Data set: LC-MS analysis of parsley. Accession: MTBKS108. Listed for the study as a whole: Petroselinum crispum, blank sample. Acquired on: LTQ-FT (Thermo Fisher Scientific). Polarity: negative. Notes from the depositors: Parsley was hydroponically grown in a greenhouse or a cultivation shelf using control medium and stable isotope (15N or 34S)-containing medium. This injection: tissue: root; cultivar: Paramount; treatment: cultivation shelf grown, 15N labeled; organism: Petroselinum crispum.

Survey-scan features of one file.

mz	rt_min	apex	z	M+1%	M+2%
593.209	39.83	1.1e4	-	-	-
559.167	39.87	5.1e4	1	20	-
499.146	39.87	4.2e4	1	31	19
497.224	39.87	4.2e4	-	-	-
341.088	39.87	3.5e4	1	16	-
351.130	39.87	2.0e4	1	17	-
587.162	39.90	3.1e4	1	25	-
591.193	39.93	4.3e4	1	28	-
571.167	39.93	1.7e4	1	36	-
1029.362	39.93	1.3e4	1	54	20
567.229	39.97	1.4e4	-	-	-
387.093	39.97	1.3e4	-	-	-
543.176	40.01	4.0e4	1	22	-
771.235	40.01	3.5e4	1	43	-
683.240	40.01	1.5e4	1	36	-
389.182	40.08	4.9e4	1	20	-
487.092	40.08	4.0e4	1	23	-
637.181	40.08	3.9e4	1	27	-
1025.351	40.08	1.6e4	1	45	-
907.252	40.08	1.5e4	1	44	-
1065.311	40.08	1.4e4	1	46	-
597.183	40.12	2.5e4	1	29	-
501.162	40.12	2.2e4	1	17	-
481.193	40.12	2.0e4	-	-	-
533.188	40.12	2.0e4	1	18	-
457.197	40.12	1.8e4	1	24	-
979.373	40.12	1.4e4	1	44	-
523.204	40.16	3.5e4	1	33	-
567.172	40.16	3.2e4	1	28	-
1043.342	40.16	2.5e4	1	67	18
389.124	40.16	1.4e4	1	21	-
584.162	40.16	1.3e4	1	41	-
361.150	40.19	6.2e4	1	17	-
545.188	40.19	2.1e4	1	27	-
585.183	40.19	1.4e4	1	22	-
883.324	40.19	1.3e4	1	38	-
801.210	40.27	2.1e4	1	33	-
575.141	40.31	5.9e4	1	30	-
697.234	40.31	3.2e4	1	29	-
469.135	40.31	1.2e4	-	-	-
599.162	40.35	6.0e4	1	25	-
583.130	40.35	4.7e4	1	26	-
781.146	40.35	3.9e4	1	35	9
553.156	40.35	3.6e4	1	27	-
267.087	40.39	2.0e4	-	-	-
581.188	40.39	1.4e4	1	35	-
625.213	40.39	1.3e4	1	32	-
533.151	40.39	1.2e4	1	27	-
627.250	40.43	1.7e4	1	30	70
521.061	40.43	1.4e4	1	24	-
575.198	40.47	2.2e4	1	32	-
503.087	40.47	1.9e4	1	20	-
683.183	40.50	2.1e4	1	34	-
385.114	40.50	1.6e4	-	-	-
543.172	40.58	2.1e4	-	-	-
679.188	40.58	2.1e4	1	38	10
601.235	40.58	1.7e4	1	23	-
513.069	40.58	1.5e4	-	-	-
777.224	40.62	3.5e4	1	39	9
573.219	40.62	1.4e4	1	28	-
491.050	40.66	5.9e4	1	18	-
497.224	40.66	2.1e4	1	29	-
495.208	40.66	1.1e4	-	-	-
367.103	40.70	4.4e4	1	19	-
535.182	40.70	2.4e4	1	21	-
593.188	40.70	2.3e4	1	35	-
505.193	40.70	1.7e4	-	-	-
851.261	40.73	5.8e4	1	37	12
995.268	40.73	2.9e4	1	45	-
659.182	40.73	2.1e4	1	29	-
823.193	40.73	1.9e4	1	38	-
567.229	40.73	1.7e4	1	29	-
811.157	40.73	1.6e4	1	44	-
419.192	40.73	1.3e4	-	-	-
443.128	40.73	1.1e4	-	-	-
613.214	40.78	6.0e4	1	30	8
501.162	40.78	1.7e4	1	25	-
646.162	40.78	1.7e4	1	22	-
613.177	40.78	1.5e4	-	-	-
877.240	40.82	3.5e4	1	39	10
695.219	40.82	2.1e4	1	34	-
683.255	40.82	1.7e4	1	37	-
781.219	40.82	1.5e4	1	47	15
461.166	40.86	6.2e4	1	18	-
415.161	40.86	1.5e4	-	-	-
757.256	40.90	4.4e4	1	32	-
785.250	40.90	1.3e4	1	37	-
463.218	40.93	1.1e4	-	-	-
623.198	40.97	5.1e4	1	32	-
841.204	40.97	1.4e4	1	32	-
359.081	41.01	2.3e4	1	16	-
581.188	41.01	1.6e4	1	30	-
341.124	41.01	1.6e4	-	-	-
669.203	41.01	1.5e4	1	29	-
571.203	41.01	1.4e4	1	40	14
477.198	41.04	1.7e4	1	19	-
615.229	41.04	1.2e4	1	29	-
517.156	41.08	2.1e4	1	23	-
697.235	41.08	1.5e4	1	48	-
181.071	41.08	1.3e4	-	-	-
761.266	41.08	1.3e4	1	42	-
513.161	41.08	1.2e4	1	26	-
511.146	41.12	2.7e4	1	21	-
525.219	41.12	2.6e4	1	23	-
363.112	41.12	2.0e4	1	16	-
811.288	41.12	1.5e4	1	38	-
685.235	41.15	2.1e4	1	33	-
639.251	41.15	1.5e4	1	22	-
973.378	41.15	1.4e4	1	46	-
371.135	41.19	6.1e4	1	15	-
533.188	41.19	4.7e4	1	20	-
663.227	41.19	2.4e4	1	28	-
1067.384	41.19	1.7e4	1	43	-
569.164	41.19	1.4e4	1	26	35
487.092	41.19	1.2e4	-	-	-
629.209	41.22	4.1e4	1	33	-
923.377	41.22	1.3e4	-	-	-
887.297	41.22	1.3e4	1	34	-
667.209	41.22	1.2e4	-	-	-
389.182	41.26	5.0e4	1	19	-
647.182	41.26	2.7e4	1	31	50
521.188	41.26	1.4e4	-	-	-
281.067	41.30	4.0e4	-	-	-
761.287	41.30	2.6e4	1	37	-
815.261	41.30	2.2e4	1	40	-
725.206	41.30	1.8e4	1	30	28
603.157	41.30	1.4e4	1	29	-
835.324	41.30	1.2e4	1	48	-
895.324	41.34	5.7e4	1	45	12
491.177	41.34	3.0e4	1	21	-
837.340	41.34	2.6e4	1	36	-
634.171	41.34	2.1e4	1	56	16
597.146	41.38	5.2e4	1	27	-
833.308	41.38	2.5e4	1	27	-
773.214	41.38	2.3e4	1	34	-
851.262	41.38	2.1e4	1	46	-
465.234	41.38	1.3e4	-	-	-
181.072	41.38	1.1e4	-	-	-
861.267	41.41	4.2e4	1	41	-
805.292	41.41	3.9e4	1	36	10
567.208	41.41	1.6e4	-	-	-
747.308	41.41	1.5e4	1	32	-
282.070	41.44	1.7e4	-	-	-
519.164	41.44	1.5e4	1	30	-
461.203	41.44	1.4e4	-	-	-
743.277	41.48	2.9e4	-	-	-
785.250	41.48	1.9e4	1	44	-
609.146	41.48	1.5e4	1	30	-
552.157	41.51	2.8e4	1	32	-
587.162	41.51	1.9e4	1	28	-
623.183	41.51	1.4e4	1	24	-
843.270	41.51	1.1e4	-	-	-
575.235	41.55	2.0e4	1	26	-
609.195	41.55	1.6e4	1	42	-
643.260	41.55	1.3e4	1	26	-
575.271	41.55	1.2e4	1	30	-
961.355	41.55	1.2e4	1	51	-
969.325	41.55	1.1e4	1	64	-
563.141	41.62	4.5e4	1	33	-
471.187	41.62	3.3e4	1	29	-
959.319	41.62	2.2e4	1	46	-
753.261	41.62	1.8e4	1	35	-
819.271	41.62	1.4e4	1	51	-
549.125	41.66	4.2e4	1	26	-
643.097	41.66	1.5e4	1	31	-
775.266	41.66	1.4e4	1	29	-
705.204	41.69	2.6e4	1	37	-
423.130	41.69	2.0e4	1	25	-
805.256	41.69	1.4e4	1	38	-
469.135	41.73	6.7e4	1	21	-
447.151	41.73	6.2e4	1	20	-
607.167	41.73	2.7e4	1	46	-
503.177	41.73	2.1e4	1	32	-
403.161	41.73	1.9e4	-	-	-
505.193	41.76	2.6e4	1	19	-
749.230	41.76	2.0e4	1	35	-
699.250	41.76	2.0e4	1	37	-
1099.331	41.76	1.6e4	1	51	24
585.182	41.80	3.6e4	1	28	-
585.146	41.80	2.4e4	1	26	-
737.230	41.83	2.1e4	1	41	-
353.051	41.87	5.3e4	-	-	-
605.173	41.87	1.6e4	1	33	-
1199.407	41.87	1.2e4	1	60	-
743.277	41.91	6.7e4	1	34	8
651.193	41.91	4.4e4	1	30	-
373.187	41.91	3.1e4	1	22	-
835.360	41.91	2.7e4	1	37	-
923.283	41.91	1.5e4	1	46	-
614.217	41.91	1.5e4	-	-	-
589.177	41.94	4.8e4	1	33	-
613.214	41.94	2.1e4	-	-	-
399.130	41.94	1.3e4	-	-	-
1107.321	41.94	1.2e4	1	74	-
567.135	41.98	5.5e4	1	26	-
595.167	42.02	6.7e4	1	29	5
521.130	42.02	4.7e4	1	27	-
531.172	42.02	3.9e4	1	26	-
501.174	42.05	1.8e4	1	23	-
733.292	42.13	5.0e4	1	34	-
583.224	42.13	2.0e4	1	23	-
625.307	42.13	2.0e4	1	29	-
367.129	42.13	1.2e4	-	-	-
411.119	42.17	2.0e4	-	-	-
857.366	42.17	1.9e4	1	37	-
629.209	42.17	1.7e4	-	-	-
661.181	42.17	1.2e4	1	37	-
593.209	42.20	2.3e4	1	38	-
667.214	42.20	1.8e4	1	29	-
371.135	42.20	1.2e4	-	-	-
387.130	42.24	2.6e4	1	22	-
479.213	42.24	2.3e4	1	19	-
341.124	42.24	1.5e4	1	21	-
1117.378	42.24	1.4e4	1	59	-
441.177	42.24	1.1e4	-	-	-
367.103	42.28	3.2e4	-	-	-
501.161	42.28	2.6e4	1	23	-
599.198	42.31	1.7e4	1	19	-
641.209	42.31	1.5e4	1	31	-
593.281	42.31	1.4e4	1	35	-
575.235	42.31	1.4e4	1	33	-
585.182	42.35	6.4e4	1	27	-
421.081	42.35	3.6e4	1	18	-
695.219	42.35	2.8e4	1	31	-
465.234	42.43	4.8e4	1	25	-
959.377	42.43	2.4e4	1	44	16
623.174	42.43	1.3e4	1	28	-
528.230	42.46	2.0e4	1	35	-
987.278	42.46	1.3e4	1	64	-
595.273	42.46	1.2e4	1	35	-
551.177	42.54	3.4e4	1	26	-
485.278	42.54	2.9e4	-	-	-
547.240	42.54	2.5e4	1	28	-
683.219	42.54	2.4e4	1	27	-
795.199	42.57	4.8e4	1	30	8
637.177	42.61	3.4e4	1	25	-
181.072	42.61	1.5e4	-	-	-
477.107	42.61	1.4e4	1	22	-
703.225	42.61	1.4e4	1	46	21
707.245	42.64	3.1e4	1	33	-
508.212	42.68	1.7e4	-	-	-
535.182	42.71	6.3e4	1	24	-
579.208	42.71	1.2e4	1	33	-
431.175	42.74	6.0e4	1	20	-
549.162	42.74	2.3e4	1	31	-
693.204	42.78	4.4e4	1	34	-
591.193	42.78	3.0e4	1	28	-
535.167	42.78	1.8e4	1	33	-
729.261	42.78	1.2e4	1	34	-
905.310	42.82	5.0e4	1	50	11
951.371	42.82	2.7e4	1	60	-
849.284	42.82	1.7e4	1	51	-
489.162	42.82	1.5e4	-	-	-
579.136	42.82	1.4e4	-	-	-
1109.375	42.86	4.9e4	1	50	22
625.308	42.90	5.1e4	1	30	-
861.320	42.90	3.5e4	1	47	11
549.256	42.90	2.6e4	-	-	-
1027.406	42.90	1.6e4	1	45	-
595.203	42.90	1.3e4	1	32	-
664.111	42.90	1.2e4	1	61	-
723.251	42.90	1.2e4	1	48	-
582.183	42.94	6.9e4	1	21	8
341.124	42.94	5.4e4	1	17	-
515.178	42.94	4.4e4	1	24	11
555.164	42.94	3.9e4	1	30	32
583.180	42.94	2.6e4	1	21	-
1169.426	42.94	1.8e4	1	58	-
561.200	42.94	1.6e4	-	-	-
113.040	42.94	1.4e4	-	-	-
1075.363	42.94	1.3e4	1	44	28
355.086	42.94	1.2e4	-	-	-
690.930	42.94	1.1e4	-	-	-
653.209	42.98	3.4e4	1	31	-
561.183	42.98	1.8e4	1	26	-
575.199	43.02	4.7e4	1	23	-
413.146	43.02	3.4e4	1	20	-
1239.389	43.02	3.4e4	1	54	22
371.135	43.02	2.0e4	1	20	-
751.268	43.02	1.7e4	1	36	-
593.188	43.06	1.2e4	1	42	-
357.119	43.10	1.8e4	1	16	-
589.250	43.10	1.1e4	-	-	-
421.081	43.17	6.4e4	1	15	-
733.211	43.17	2.0e4	1	44	-
599.162	43.17	1.2e4	1	37	-
593.151	43.21	2.7e4	1	26	-
623.263	43.21	2.4e4	-	-	-
583.224	43.21	1.4e4	1	32	-
741.224	43.25	2.5e4	1	41	17
609.146	43.25	1.8e4	1	30	-
565.157	43.29	4.0e4	1	29	-
775.245	43.29	2.3e4	1	49	-
547.131	43.29	1.2e4	1	34	-
533.133	43.33	3.7e4	1	26	-
593.209	43.33	1.1e4	1	31	-
733.199	43.33	1.1e4	1	31	-
495.208	43.37	2.4e4	1	20	-
1027.331	43.37	1.1e4	1	54	-
519.112	43.41	6.3e4	1	18	-
695.183	43.41	5.4e4	1	32	8
519.172	43.41	3.5e4	1	24	-
473.166	43.41	2.7e4	1	20	-
589.214	43.41	1.9e4	1	30	-
533.188	43.41	1.6e4	1	27	-
849.246	43.41	1.4e4	1	56	-
571.219	43.41	1.4e4	1	44	-
653.229	43.41	1.2e4	1	31	-
397.114	43.41	1.2e4	-	-	-
689.245	43.45	5.0e4	1	37	7
443.029	43.45	3.6e4	1	18	-
819.272	43.45	1.8e4	1	51	-
475.122	43.45	1.2e4	1	26	-
683.182	43.45	1.1e4	1	45	-
579.208	43.49	1.9e4	1	29	12
1139.311	43.49	1.1e4	1	41	-
575.198	43.52	5.6e4	1	23	-
371.135	43.52	3.0e4	1	15	-
595.225	43.52	1.9e4	1	27	-
1193.381	43.52	1.4e4	1	52	-
629.245	43.52	1.2e4	1	36	-
413.145	43.57	3.3e4	-	-	-
819.293	43.57	1.5e4	1	45	-
975.300	43.57	1.5e4	1	53	-
669.218	43.57	1.3e4	1	30	-
647.219	43.57	1.3e4	1	28	-
547.240	43.60	2.5e4	1	25	-
695.219	43.60	2.0e4	1	41	-
655.224	43.60	1.5e4	1	38	22
181.072	43.60	1.4e4	-	-	-
277.061	43.64	6.2e4	-	-	-
897.257	43.64	4.0e4	1	38	-
711.251	43.64	3.7e4	1	30	9
653.172	43.64	1.7e4	1	31	16
607.167	43.64	1.7e4	1	25	-
347.117	43.67	3.2e4	1	14	11
1109.342	43.67	1.9e4	1	65	21
595.297	43.67	1.7e4	1	25	-
453.140	43.71	3.9e4	1	22	-
1085.389	43.71	2.5e4	1	68	23
471.151	43.71	1.2e4	-	-	-
687.250	43.75	3.6e4	1	34	-
813.251	43.75	3.3e4	1	35	-
641.245	43.75	3.3e4	1	35	-
805.256	43.75	2.7e4	1	47	-
463.218	43.75	1.4e4	-	-	-
741.287	43.78	4.1e4	1	32	-
685.203	43.78	1.9e4	1	41	-
919.314	43.78	1.8e4	1	59	-
761.266	43.85	2.8e4	1	39	-
519.121	43.85	1.5e4	1	21	-
805.220	43.85	1.3e4	1	44	-
639.193	43.85	1.2e4	-	-	-
537.125	43.85	1.1e4	-	-	-
661.213	43.89	1.2e4	1	34	58
645.167	43.92	2.6e4	1	28	-
465.140	43.92	1.8e4	1	24	-
276.064	43.92	1.2e4	-	-	-
763.209	43.96	2.9e4	1	36	-
554.133	43.96	2.5e4	-	-	-
1065.378	43.96	2.3e4	1	59	17
621.149	43.96	1.7e4	1	23	-
579.136	43.96	1.5e4	1	29	-
669.167	43.96	1.1e4	-	-	-
205.076	44.00	3.0e4	1	15	-
803.240	44.04	1.6e4	-	-	-
845.204	44.04	1.6e4	1	58	-
591.266	44.04	1.3e4	1	25	-
205.077	44.07	3.2e4	-	-	-
569.245	44.11	2.2e4	1	20	-
693.203	44.11	1.4e4	1	33	-
825.214	44.11	1.2e4	-	-	-
887.287	44.11	1.1e4	1	67	-
543.172	44.15	2.2e4	1	21	-
547.146	44.19	1.6e4	1	29	-
593.151	44.19	1.5e4	1	32	-
1003.262	44.19	1.1e4	1	54	-
695.146	44.19	1.1e4	1	25	-
771.199	44.23	4.5e4	1	40	10
819.292	44.23	1.5e4	1	56	-
549.219	44.23	1.4e4	1	36	-
609.219	44.26	6.1e4	1	35	6
481.229	44.26	2.5e4	1	22	-
591.012	44.26	2.0e4	1	37	-
551.271	44.26	1.5e4	-	-	-
565.193	44.30	2.3e4	1	30	-
435.187	44.30	1.7e4	-	-	-
613.250	44.30	1.4e4	1	36	-
687.229	44.33	3.5e4	1	32	-
415.088	44.33	2.5e4	1	19	-
603.157	44.33	2.2e4	1	27	-
509.224	44.38	3.0e4	1	23	-
559.167	44.38	2.7e4	1	27	-
475.182	44.38	2.4e4	-	-	-
867.220	44.38	1.1e4	1	46	-
549.255	44.45	4.9e4	1	26	-
599.198	44.48	5.7e4	1	28	5
903.293	44.48	1.4e4	1	51	-
595.297	44.52	5.8e4	1	30	-
729.192	44.52	2.7e4	1	38	-
